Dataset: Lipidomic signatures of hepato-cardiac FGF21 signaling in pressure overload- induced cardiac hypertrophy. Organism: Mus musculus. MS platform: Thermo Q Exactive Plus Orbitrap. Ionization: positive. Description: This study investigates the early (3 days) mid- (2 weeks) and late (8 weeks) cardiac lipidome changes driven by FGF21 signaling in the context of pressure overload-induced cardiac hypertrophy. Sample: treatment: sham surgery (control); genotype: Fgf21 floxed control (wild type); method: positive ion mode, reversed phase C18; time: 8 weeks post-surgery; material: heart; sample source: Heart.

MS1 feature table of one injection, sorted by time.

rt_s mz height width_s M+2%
1135 307.2016 1.2e6 161 -
1135 253.2274 1.1e6 337 -
1135 313.2121 9.9e5 105 -
1135 310.2239 9.8e5 117 -
1135 160.0970 9.1e5 165 -
1137 320.2333 1.4e6 315 -
1137 271.1652 1.4e6 320 -
1137 190.1593 1.4e6 352 -
1137 265.1547 1.4e6 346 -
1137 186.1279 1.1e6 349 -
1137 213.1236 9.9e5 341 -
1137 242.1499 9.6e5 21 -
1139 283.2128 1.5e6 274 -
1139 280.1656 1.4e6 88 -
1139 273.1962 1.4e6 8 -
1139 279.1815 1.4e6 28 -
1139 269.2223 1.4e6 359 -
1139 286.1913 1.4e6 17 -
1139 335.2442 1.3e6 111 -
1139 228.1344 1.2e6 110 -
1139 320.2809 1.2e6 319 -
1139 275.1755 1.2e6 138 -
1139 276.1707 1.2e6 359 -
1139 256.1656 1.2e6 28 -
1139 307.2128 1.1e6 21 -
1139 310.2124 1.1e6 16 -
1139 305.1972 9.8e5 21 -
1140 318.2289 1.4e6 14 -
1140 180.1133 1.4e6 26 -
1140 320.2446 1.4e6 250 -
1140 319.2606 1.3e6 322 -
1140 322.2489 1.3e6 16 -
1140 170.1290 1.2e6 14 -
1140 224.1837 1.1e6 365 -
1140 283.1763 1.1e6 17 -
1142 239.1502 1.4e6 17 -
1142 282.2287 1.3e6 12 -
1142 309.2760 1.3e6 14 -
1144 297.2285 1.4e6 24 -
1144 282.2176 1.3e6 108 -
1163 228.1784 5.5e5 15 -
1169 331.2492 4.3e5 10 -
1169 262.2027 3.8e5 21 -
1173 283.2380 3.8e5 17 -
1173 193.1531 3.7e5 13 -
1175 256.1656 4.4e5 9 -
1184 252.1787 3.7e5 17 -
1186 238.1075 4.1e5 30 -
